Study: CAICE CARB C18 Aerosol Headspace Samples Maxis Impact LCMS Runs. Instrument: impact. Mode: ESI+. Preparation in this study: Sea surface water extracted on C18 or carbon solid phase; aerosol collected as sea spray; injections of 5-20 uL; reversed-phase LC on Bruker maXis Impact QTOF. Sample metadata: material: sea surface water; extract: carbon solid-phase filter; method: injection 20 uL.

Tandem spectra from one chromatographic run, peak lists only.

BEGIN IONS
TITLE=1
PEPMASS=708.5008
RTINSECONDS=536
169.800 80
186.997 66
188.994 67
223.068 79
228.987 250
247.895 64
254.994 76
345.245 77
346.984 80
392.986 113
400.902 77
439.203 83
439.291 73
440.204 87
440.242 119
481.309 76
495.265 827
496.267 355
496.478 67
497.278 119
541.814 112
551.325 867
552.331 565
553.312 70
585.985 82
588.824 66
594.672 84
607.389 980
608.396 472
609.391 125
631.092 80
663.454 999
664.454 395
665.463 117
676.929 80
708.498 74
END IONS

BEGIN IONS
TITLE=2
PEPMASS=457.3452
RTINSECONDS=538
119.083 52
129.987 36
133.084 43
135.086 67
147.121 43
155.039 38
165.092 54
184.894 33
185.885 42
186.997 42
187.085 32
188.094 59
190.130 44
200.126 57
201.115 38
205.094 37
212.113 29
233.125 33
243.186 36
271.136 39
271.240 32
283.275 48
296.143 39
371.903 32
376.321 86
376.354 34
377.326 30
378.326 42
410.377 32
421.240 35
439.414 33
455.124 64
455.223 38
455.417 44
455.480 38
457.351 999
END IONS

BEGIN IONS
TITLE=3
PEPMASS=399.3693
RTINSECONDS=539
79.992 896
95.088 913
109.099 810
121.095 568
126.979 741
129.990 706
131.975 775
176.874 603
184.886 741
186.990 689
200.909 810
213.142 999
227.962 534
230.222 396
237.196 396
256.885 810
262.980 568
269.942 861
270.086 689
293.988 568
294.803 517
311.311 723
313.934 878
321.119 534
341.267 689
351.037 689
353.183 896
353.676 775
369.137 741
377.937 500
378.042 758
379.319 551
381.261 603
384.280 500
397.236 620
397.410 706
END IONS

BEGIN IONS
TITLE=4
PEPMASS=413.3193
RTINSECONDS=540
126.889 58
134.105 58
135.079 84
139.074 69
147.073 70
148.124 70
153.876 59
159.034 70
159.062 64
166.101 61
178.013 83
198.986 80
227.131 91
228.163 66
231.939 67
264.899 52
289.745 84
292.150 58
298.712 69
301.226 55
308.206 75
309.342 55
315.205 58
329.144 56
330.737 69
330.968 84
333.872 62
356.945 64
358.144 62
369.148 61
371.162 78
382.244 75
397.145 53
411.371 140
411.462 76
413.323 999
END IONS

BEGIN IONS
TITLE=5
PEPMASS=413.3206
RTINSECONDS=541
80.067 63
91.052 79
104.988 70
107.087 106
121.064 66
129.988 66
145.004 88
160.080 82
163.034 63
184.884 66
185.891 70
197.022 104
216.989 90
227.128 65
235.219 75
237.227 77
246.957 88
247.013 81
257.207 93
260.134 65
265.155 70
267.055 66
268.989 74
310.340 72
319.092 86
329.223 61
340.360 68
369.138 93
370.353 77
371.160 113
395.162 74
396.422 70
408.205 63
411.360 65
411.390 68
413.325 999
END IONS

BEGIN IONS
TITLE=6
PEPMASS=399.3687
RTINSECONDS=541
88.022 689
117.964 551
119.088 913
128.956 861
129.992 913
132.071 878
145.081 982
149.122 517
175.878 482
182.160 827
186.998 534
187.113 534
205.097 999
209.158 551
215.153 534
217.197 637
229.951 620
235.136 620
247.250 603
257.204 793
274.901 672
291.684 551
296.965 534
310.014 517
315.119 655
327.789 810
338.206 586
338.345 930
360.089 620
367.366 930
369.324 982
379.307 913
390.303 827
397.248 878
397.287 620
397.372 896
END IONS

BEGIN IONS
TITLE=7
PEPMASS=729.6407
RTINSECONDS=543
131.075 12
133.087 15
146.088 13
184.882 12
186.997 17
225.250 16
234.180 11
254.986 12
260.172 11
266.885 16
268.993 21
274.275 11
293.987 11
308.245 13
313.145 16
319.305 12
327.245 11
331.724 13
346.783 12
364.297 12
376.321 999
376.390 21
377.322 279
378.332 33
389.977 12
413.279 12
499.877 11
515.022 13
623.721 16
648.521 11
651.156 13
674.186 11
685.436 173
686.439 114
687.455 19
694.923 12
END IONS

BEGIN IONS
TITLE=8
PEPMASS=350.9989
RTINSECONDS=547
82.065 50
91.114 53
104.992 999
106.007 83
122.998 63
142.938 36
147.133 54
161.062 48
163.163 63
169.156 56
175.157 60
179.148 51
184.893 272
184.978 80
185.889 53
186.880 68
186.997 717
188.004 75
192.066 80
218.059 51
227.131 51
232.907 66
237.028 53
240.235 41
241.120 51
262.207 47
269.004 92
285.113 53
286.901 75
299.266 63
307.164 39
315.203 44
319.298 60
349.211 62
END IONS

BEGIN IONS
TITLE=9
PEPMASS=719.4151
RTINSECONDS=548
109.101 34
147.114 42
152.107 35
159.082 41
160.076 39
186.997 68
226.871 42
228.985 110
254.991 67
284.959 38
286.943 31
301.192 37
307.907 35
308.157 32
312.885 42
314.265 32
315.225 35
317.212 37
322.965 37
323.165 32
325.934 32
393.004 37
393.985 37
405.671 34
441.330 39
443.249 61
462.772 36
473.152 40
553.931 37
578.501 32
578.989 34
580.018 40
598.904 45
693.420 34
716.978 50
719.424 999
END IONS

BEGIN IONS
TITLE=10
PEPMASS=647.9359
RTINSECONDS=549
91.002 386
104.994 661
124.079 427
133.085 703
144.077 999
166.087 365
169.014 358
175.094 413
177.112 365
179.118 358
184.890 331
186.993 882
188.082 386
188.109 455
199.126 344
210.119 379
212.974 324
227.269 351
231.002 338
255.002 413
264.889 324
265.174 413
268.998 792
270.969 365
291.889 379
307.882 317
309.125 303
333.189 338
387.057 386
421.204 386
462.896 331
471.198 317
471.321 331
527.794 393
533.314 310
636.946 441
END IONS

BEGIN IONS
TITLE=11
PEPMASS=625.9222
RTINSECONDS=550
102.071 281
104.991 299
130.999 293
133.088 672
134.091 281
135.003 270
141.160 304
146.091 304
166.091 316
168.116 339
177.109 987
177.135 327
186.993 919
188.107 551
221.136 482
228.990 999
229.993 695
254.146 522
267.185 287
275.119 316
283.266 299
289.167 310
311.009 333
311.297 425
313.316 379
332.943 276
346.793 276
371.233 304
393.014 281
457.342 293
523.262 304
526.886 327
603.033 287
622.024 528
623.031 930
624.044 293
END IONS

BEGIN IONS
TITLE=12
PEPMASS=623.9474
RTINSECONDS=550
63.005 34
104.989 38
122.066 40
124.089 37
133.088 115
144.082 48
146.098 50
166.095 38
177.113 157
178.117 34
187.007 44
188.011 38
188.096 38
222.142 49
228.988 118
243.154 41
246.929 47
266.896 52
269.004 48
292.919 40
313.311 34
331.174 37
331.954 92
402.445 38
456.003 42
457.291 35
475.988 49
479.253 50
515.361 35
540.001 113
541.020 44
544.387 34
551.306 36
558.011 87
621.637 37
622.032 999
END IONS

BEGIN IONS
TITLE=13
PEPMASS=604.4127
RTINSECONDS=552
124.078 396
127.066 204
133.088 999
133.110 219
136.082 265
142.097 250
144.075 427
146.093 204
155.093 219
166.095 238
168.109 211
175.093 211
177.117 864
186.996 361
217.106 211
221.137 304
291.033 234
315.207 204
333.199 207
348.207 219
357.145 192
371.159 304
377.220 280
399.192 304
441.303 207
499.379 207
505.168 227
585.110 207
604.408 261
END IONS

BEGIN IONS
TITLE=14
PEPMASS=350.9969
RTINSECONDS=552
68.943 47
78.063 53
95.057 37
95.096 131
102.129 90
104.993 999
105.023 86
106.001 65
123.042 93
128.950 38
129.990 45
161.137 80
164.938 53
184.894 336
184.978 47
185.882 53
186.997 680
188.002 153
189.098 73
197.762 60
225.889 60
227.140 65
242.124 60
251.143 65
262.268 53
263.228 63
268.992 121
308.088 48
322.318 71
337.019 58
348.196 42
349.189 71
349.355 63
END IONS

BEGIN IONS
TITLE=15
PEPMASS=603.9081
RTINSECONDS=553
99.117 481
102.073 641
104.992 528
124.082 650
128.954 782
130.032 452
133.087 679
142.092 481
144.083 726
153.050 443
155.106 481
166.092 999
177.113 829
184.885 820
187.002 726
188.104 490
211.121 603
221.145 754
238.192 565
247.032 452
261.126 481
269.000 528
269.870 452
283.186 641
289.102 565
301.161 490
361.014 443
366.776 490
372.173 434
373.901 452
376.321 839
519.355 443
570.280 500
587.282 434
601.431 575
601.537 726
END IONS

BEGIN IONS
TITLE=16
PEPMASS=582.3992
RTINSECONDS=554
111.119 298
124.078 392
133.088 441
144.076 270
155.104 497
166.092 260
177.115 453
184.890 480
186.997 999
188.115 315
207.834 276
221.136 436
228.882 276
228.993 281
232.130 298
243.150 309
265.158 260
266.899 337
266.981 292
269.003 883
281.307 397
282.285 546
283.264 458
289.151 265
310.333 270
357.140 260
377.229 458
396.994 276
419.227 292
427.304 370
433.015 287
463.297 464
510.367 292
537.528 276
571.440 276
580.416 265
END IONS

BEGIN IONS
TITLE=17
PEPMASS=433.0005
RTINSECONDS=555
104.992 999
105.991 140
107.968 143
129.987 210
130.990 101
136.147 112
182.885 118
184.888 584
184.982 182
185.891 115
186.914 149
186.999 988
191.001 109
191.111 143
225.888 205
236.988 107
245.076 123
248.907 168
255.237 104
266.945 143
267.885 101
268.995 502
272.113 95
273.150 95
307.830 95
311.279 98
315.249 98
317.222 95
350.018 118
372.226 95
389.220 98
399.289 118
430.222 98
431.274 118
431.315 180
431.341 241
END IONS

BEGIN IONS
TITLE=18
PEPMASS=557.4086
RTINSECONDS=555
102.062 155
119.947 179
128.974 196
133.086 296
134.094 141
144.074 270
155.099 158
166.089 167
168.113 182
177.114 999
187.007 296
199.129 211
210.119 176
212.003 146
221.142 167
225.258 138
227.992 141
228.987 565
232.136 149
239.139 152
252.225 155
263.864 141
269.003 240
304.906 138
310.991 290
328.202 193
333.198 255
346.803 173
371.156 138
394.940 141
397.256 146
422.241 138
438.236 188
479.231 144
526.279 138
537.229 149
END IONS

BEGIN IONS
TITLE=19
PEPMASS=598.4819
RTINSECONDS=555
86.936 142
104.992 409
133.089 144
142.166 123
144.024 139
155.163 179
175.036 155
177.115 216
186.997 999
193.961 142
211.247 139
211.989 150
212.757 118
222.145 134
222.994 134
235.150 150
265.161 125
266.897 184
268.997 930
270.008 118
270.891 131
289.891 147
308.882 120
312.336 128
332.261 123
347.203 118
350.896 118
351.026 160
399.289 425
432.245 123
515.234 128
538.479 120
554.877 136
562.374 318
581.450 123
581.483 155
END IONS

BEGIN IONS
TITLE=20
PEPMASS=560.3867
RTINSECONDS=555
97.098 401
102.066 856
104.993 378
124.083 416
128.954 378
133.086 515
144.910 363
146.095 394
155.103 462
163.095 545
166.096 500
177.113 999
184.891 401
191.179 386
199.126 363
211.994 378
221.142 636
225.143 378
228.989 469
229.991 371
244.948 537
252.152 500
276.166 522
305.163 394
332.174 363
374.313 409
376.204 484
399.288 378
421.241 590
445.278 416
464.270 424
556.996 454
557.487 409
END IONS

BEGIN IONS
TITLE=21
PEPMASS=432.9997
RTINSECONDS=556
72.068 78
94.036 126
100.107 76
104.993 999
105.992 94
107.005 101
116.067 94
120.988 94
128.952 99
138.995 122
167.116 101
175.070 80
182.893 106
184.890 262
185.885 87
186.996 694
188.001 193
224.876 73
228.981 106
266.896 147
269.001 315
270.004 80
273.190 87
312.825 46
320.137 119
371.167 96
372.161 69
382.299 90
399.281 163
399.315 90
400.301 46
402.984 69
430.319 94
431.216 57
431.343 218
431.439 67
END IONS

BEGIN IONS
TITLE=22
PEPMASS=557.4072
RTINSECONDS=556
63.062 283
87.046 252
96.120 230
124.078 220
133.086 607
144.077 261
146.098 279
155.098 252
166.093 301
167.065 207
172.992 279
177.114 594
184.895 446
187.995 211
207.033 230
223.066 531
224.063 230
225.049 310
227.035 234
228.982 999
229.984 234
232.127 257
243.063 248
269.005 585
281.053 225
301.271 211
327.214 257
335.218 216
356.070 333
356.115 266
357.072 274
359.025 257
371.164 607
380.943 230
392.219 234
554.424 257
END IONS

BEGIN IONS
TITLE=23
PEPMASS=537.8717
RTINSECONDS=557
102.066 219
117.091 114
129.988 133
133.088 366
135.089 114
137.137 137
144.076 203
146.098 123
155.099 133
166.091 112
175.117 114
177.114 429
178.116 114
184.889 119
186.999 235
188.000 114
199.126 140
221.140 326
222.145 121
267.023 130
272.976 133
282.062 114
282.280 519
283.264 542
293.204 114
312.937 116
348.891 121
354.983 123
371.167 999
372.164 170
373.169 156
375.198 137
421.245 119
429.307 119
435.227 144
485.364 135
END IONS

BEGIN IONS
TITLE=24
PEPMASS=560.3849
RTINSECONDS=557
129.984 291
133.083 347
177.109 482
215.127 326
224.131 595
225.065 312
225.132 397
226.076 382
228.985 291
239.145 305
244.961 305
253.164 539
270.004 397
281.047 368
282.276 333
288.008 283
298.932 305
308.154 312
331.884 312
334.887 297
347.789 368
360.087 283
372.165 999
373.162 297
399.264 368
425.032 291
458.338 354
481.175 312
481.207 439
499.442 297
517.374 432
518.367 368
543.386 326
552.471 361
558.536 319
END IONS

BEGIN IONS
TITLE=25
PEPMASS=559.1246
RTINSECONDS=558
167.886 62
207.034 145
209.038 82
223.068 67
224.069 77
224.127 153
225.042 79
225.063 271
226.042 103
226.066 82
228.985 139
266.894 84
267.002 67
267.057 64
268.003 85
269.001 148
281.049 82
282.045 78
283.055 70
284.045 79
285.016 112
287.008 113
289.002 66
300.068 78
301.059 91
302.068 99
339.161 63
355.073 118
356.066 143
357.068 192
358.075 134
359.072 66
371.162 156
374.105 60
517.367 66
559.130 999
END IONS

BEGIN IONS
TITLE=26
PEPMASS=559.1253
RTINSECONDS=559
124.081 359
163.901 297
223.058 443
224.066 398
224.122 628
225.053 533
226.042 275
227.045 662
228.983 438
268.994 376
269.276 297
270.011 292
281.060 398
282.053 320
282.280 281
283.053 404
283.172 286
286.019 331
287.010 623
299.068 309
301.060 999
302.058 455
356.076 348
357.075 500
358.066 348
359.064 320
360.096 297
361.029 426
371.100 325
371.167 830
372.168 275
374.107 281
518.344 718
518.848 309
539.864 286
547.873 297
END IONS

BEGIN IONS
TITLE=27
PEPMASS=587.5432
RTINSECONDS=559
163.112 550
188.003 550
209.040 516
231.077 449
236.159 460
247.210 460
269.028 449
277.138 404
277.247 404
281.302 483
282.280 393
282.303 707
303.093 460
309.318 438
318.939 629
371.166 831
373.109 562
384.780 393
391.345 516
431.390 460
438.331 393
466.252 483
505.227 460
507.310 460
508.289 438
508.441 415
509.312 483
529.908 449
532.263 404
542.186 505
551.323 472
572.476 629
583.635 483
585.434 415
585.471 494
585.544 999
END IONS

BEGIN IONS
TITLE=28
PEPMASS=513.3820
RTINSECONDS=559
99.101 317
104.995 619
105.015 366
105.995 366
120.060 310
133.089 682
134.094 408
137.149 359
144.072 682
145.076 352
149.057 302
155.099 689
161.014 302
177.113 999
188.036 295
188.101 422
199.121 345
221.143 380
254.111 310
280.948 310
283.178 471
331.117 324
341.172 317
347.144 366
351.075 331
361.033 331
371.165 872
372.182 317
375.211 345
377.220 394
378.332 429
389.165 295
441.280 373
471.104 310
485.353 415
510.333 338
END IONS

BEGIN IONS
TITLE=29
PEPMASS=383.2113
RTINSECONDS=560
44.977 58
96.078 58
173.058 64
191.179 43
208.985 91
241.234 81
244.146 41
253.180 87
261.058 60
265.923 89
275.697 83
297.209 60
301.213 999
301.704 45
302.221 236
302.330 50
303.210 108
303.928 45
304.226 60
319.241 62
342.421 58
343.136 68
363.186 45
369.133 79
END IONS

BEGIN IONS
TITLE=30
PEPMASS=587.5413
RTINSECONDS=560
105.000 654
129.979 672
177.125 727
186.996 926
201.045 708
225.023 745
233.195 690
243.125 963
251.140 745
252.156 817
259.128 672
259.208 672
262.171 763
266.177 708
283.300 817
300.312 636
300.919 817
356.945 872
367.069 763
372.173 654
403.826 727
420.241 654
435.206 763
465.716 781
481.044 690
518.412 872
529.926 708
534.081 708
538.456 618
547.161 672
565.925 636
569.682 835
584.548 999
585.404 799
585.439 745
585.536 672
END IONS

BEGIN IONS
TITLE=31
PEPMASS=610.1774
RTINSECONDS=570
147.070 259
149.048 255
186.999 332
221.087 262
222.077 189
239.102 489
256.032 196
267.005 349
281.051 213
282.282 412
283.262 272
283.285 318
284.020 206
285.009 265
294.776 182
299.068 339
299.307 325
300.302 321
301.057 185
309.326 514
310.319 828
311.305 405
311.330 182
327.333 245
355.075 999
357.072 234
358.092 168
400.992 423
402.981 199
418.995 300
489.049 346
491.059 189
530.503 185
531.262 255
565.577 255
566.566 293
END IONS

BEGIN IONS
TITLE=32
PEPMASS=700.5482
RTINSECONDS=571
97.100 367
103.078 316
114.134 248
133.085 965
134.091 305
135.103 333
141.158 497
177.112 621
179.129 288
213.000 254
217.188 254
221.149 277
225.274 265
265.161 739
268.999 254
273.275 265
299.049 248
301.220 248
313.310 469
314.320 282
329.224 305
355.080 254
372.161 384
453.164 598
458.373 299
461.311 254
559.505 265
585.664 333
615.556 282
616.567 265
643.064 282
681.326 299
683.533 999
686.557 254
687.532 305
700.548 570
END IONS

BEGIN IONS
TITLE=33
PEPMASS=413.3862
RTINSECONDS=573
104.990 67
118.930 59
132.063 79
145.080 158
147.082 86
156.141 83
160.082 64
161.117 69
171.075 90
181.107 62
184.889 86
185.070 91
186.993 76
187.012 60
198.095 65
238.217 36
245.014 71
266.900 55
274.124 64
277.940 67
282.295 153
309.136 64
313.191 84
317.325 74
342.072 46
355.061 64
365.277 50
369.117 72
370.123 50
370.781 53
371.163 124
391.097 62
397.363 57
398.386 79
411.277 52
413.390 999
END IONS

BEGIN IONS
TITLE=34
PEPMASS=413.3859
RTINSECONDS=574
92.009 52
104.994 75
107.081 50
122.014 43
129.986 55
145.077 58
154.140 49
164.910 59
166.072 59
184.892 36
188.885 52
226.967 54
229.168 46
240.944 46
261.071 55
266.939 45
282.280 59
292.976 32
295.880 36
315.928 45
330.137 36
330.238 39
346.111 79
347.003 34
369.124 55
369.271 63
369.309 62
370.131 75
372.967 55
374.001 40
375.302 37
397.319 50
406.833 39
410.874 28
411.341 41
413.390 999
END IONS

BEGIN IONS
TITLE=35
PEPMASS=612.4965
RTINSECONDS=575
133.089 543
147.064 216
155.183 158
177.115 401
221.087 358
225.254 229
226.882 161
227.225 169
228.977 251
229.978 153
239.098 328
267.001 227
281.055 191
281.959 186
282.285 445
283.286 156
284.270 156
285.013 344
286.010 259
295.110 205
299.063 516
299.308 172
310.315 999
327.338 314
327.984 180
355.072 647
356.073 194
357.068 339
357.347 276
357.934 158
361.237 156
396.191 169
400.988 366
565.572 363
567.563 172
610.484 175
END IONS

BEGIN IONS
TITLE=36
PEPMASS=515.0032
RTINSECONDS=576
104.992 510
123.112 117
128.957 97
142.100 97
142.933 83
163.125 117
184.891 373
185.888 180
186.996 999
187.995 99
223.163 119
226.883 99
254.987 88
266.891 153
269.001 229
270.006 83
284.218 92
284.862 83
291.883 103
301.095 135
306.892 144
346.803 108
347.192 139
353.185 99
361.176 99
369.363 97
433.114 99
434.261 123
446.402 164
453.168 83
473.290 108
475.309 119
511.414 99
513.305 97
513.365 144
513.420 101
END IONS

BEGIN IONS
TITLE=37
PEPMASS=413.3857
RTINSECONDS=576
100.078 412
104.992 420
109.068 254
119.008 317
132.078 230
134.065 412
136.117 357
165.074 317
184.897 999
187.015 278
189.028 317
189.161 341
193.010 246
194.091 246
214.067 301
228.984 167
233.852 357
247.974 341
249.156 278
263.154 317
266.325 317
267.027 254
301.140 262
315.162 286
329.260 341
331.229 460
357.152 349
369.126 317
369.351 206
370.299 174
371.169 246
387.140 214
390.304 238
410.467 388
411.301 254
411.349 333
END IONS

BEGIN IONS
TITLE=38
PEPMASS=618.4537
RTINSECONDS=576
135.133 173
186.974 162
186.997 254
187.039 185
228.987 127
236.979 130
248.995 159
252.949 150
268.947 139
269.003 127
271.972 133
289.877 142
308.884 167
311.308 139
312.941 179
325.184 130
351.959 167
371.169 248
372.956 127
373.905 176
376.879 130
393.977 182
410.975 127
413.980 147
448.747 167
455.986 170
457.985 205
477.986 144
539.795 162
540.007 237
568.046 136
574.882 142
581.317 147
615.580 999
616.494 142
616.593 320
END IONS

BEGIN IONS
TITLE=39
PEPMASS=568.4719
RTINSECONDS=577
107.064 182
129.991 197
133.089 171
141.167 251
144.081 190
147.121 182
161.032 200
166.091 226
169.195 175
176.100 219
177.113 339
186.898 175
189.010 197
211.989 230
221.151 175
223.067 193
225.265 222
235.985 186
266.900 233
269.890 197
282.283 744
283.171 186
283.281 255
309.333 211
310.312 999
311.319 237
327.207 332
327.340 423
328.337 190
338.316 186
377.211 182
403.339 175
441.326 186
458.355 222
548.338 244
551.456 233
END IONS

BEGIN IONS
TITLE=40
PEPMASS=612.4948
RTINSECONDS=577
133.087 268
149.045 621
185.896 165
205.148 162
221.084 394
226.889 181
240.094 323
266.997 450
268.978 165
280.012 162
281.300 294
281.932 200
282.282 511
283.293 317
285.032 165
299.064 333
299.299 236
309.319 385
310.306 999
311.317 236
327.336 288
327.969 217
339.033 162
341.020 165
352.985 168
355.070 517
356.074 485
357.070 317
358.074 249
371.220 197
385.186 204
387.969 171
419.948 191
470.935 168
565.557 281
566.570 307
END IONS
